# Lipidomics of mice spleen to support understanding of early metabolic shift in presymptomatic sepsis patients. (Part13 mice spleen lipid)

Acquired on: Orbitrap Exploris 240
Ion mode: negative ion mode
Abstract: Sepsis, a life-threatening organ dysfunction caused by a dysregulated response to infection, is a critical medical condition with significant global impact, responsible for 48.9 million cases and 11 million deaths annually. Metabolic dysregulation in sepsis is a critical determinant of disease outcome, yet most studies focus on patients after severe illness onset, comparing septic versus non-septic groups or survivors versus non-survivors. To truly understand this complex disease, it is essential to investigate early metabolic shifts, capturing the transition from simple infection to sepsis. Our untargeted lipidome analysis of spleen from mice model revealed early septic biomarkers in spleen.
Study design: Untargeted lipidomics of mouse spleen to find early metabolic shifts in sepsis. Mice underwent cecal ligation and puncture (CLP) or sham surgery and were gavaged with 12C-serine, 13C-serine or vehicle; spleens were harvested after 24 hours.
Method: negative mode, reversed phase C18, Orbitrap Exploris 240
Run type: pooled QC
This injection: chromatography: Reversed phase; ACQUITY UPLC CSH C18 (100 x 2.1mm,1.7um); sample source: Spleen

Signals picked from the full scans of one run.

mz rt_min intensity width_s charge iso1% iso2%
668.003 0.79 7.4e5 5 1 44 40
371.958 0.79 6.5e5 5 1 20 -
592.004 0.79 5.8e5 2 - - -
265.148 0.79 5.7e5 3 - - -
375.024 0.79 5.4e5 7 1 31 -
377.946 0.79 4.9e5 5 1 38 -
461.019 0.79 4.8e5 4 - - -
758.053 0.79 3.6e5 3 - - -
444.988 0.80 4.9e5 5 1 40 -
301.006 0.80 4.8e5 4 - - -
473.941 0.80 2.7e5 4 - - -
549.090 0.81 2.0e6 3 1 35 22
568.014 0.81 1.2e6 3 1 45 59
576.045 0.81 6.2e5 5 1 42 -
297.153 0.81 5.6e5 5 - - -
505.046 0.81 4.2e5 5 - - -
299.150 0.81 2.9e5 4 - - -
417.046 0.82 3.6e5 3 1 23 -
788.027 0.82 3.1e5 3 1 54 -
373.039 0.83 2.8e6 4 1 22 19
818.110 0.83 2.5e6 3 1 67 58
429.987 0.83 1.9e6 5 1 25 13
419.959 0.83 1.7e6 5 1 24 50
285.065 0.83 1.4e6 3 1 17 -
622.052 0.83 1.1e6 3 1 35 -
409.930 0.83 1.0e6 5 1 22 62
415.086 0.83 9.2e5 3 1 19 -
401.992 0.83 8.8e5 3 1 24 -
451.016 0.83 6.7e5 4 1 26 -
283.067 0.83 6.3e5 3 - - -
565.013 0.83 5.3e5 7 1 59 42
603.991 0.83 4.5e5 3 1 28 79
530.919 0.83 4.1e5 3 - - -
444.040 0.83 4.1e5 3 - - -
596.056 0.83 4.0e5 3 - - -
612.024 0.83 3.8e5 3 1 52 -
567.101 0.83 3.7e5 3 - - -
533.918 0.83 3.5e5 3 - - -
391.964 0.83 3.4e5 3 - - -
638.101 0.83 3.3e5 3 1 50 -
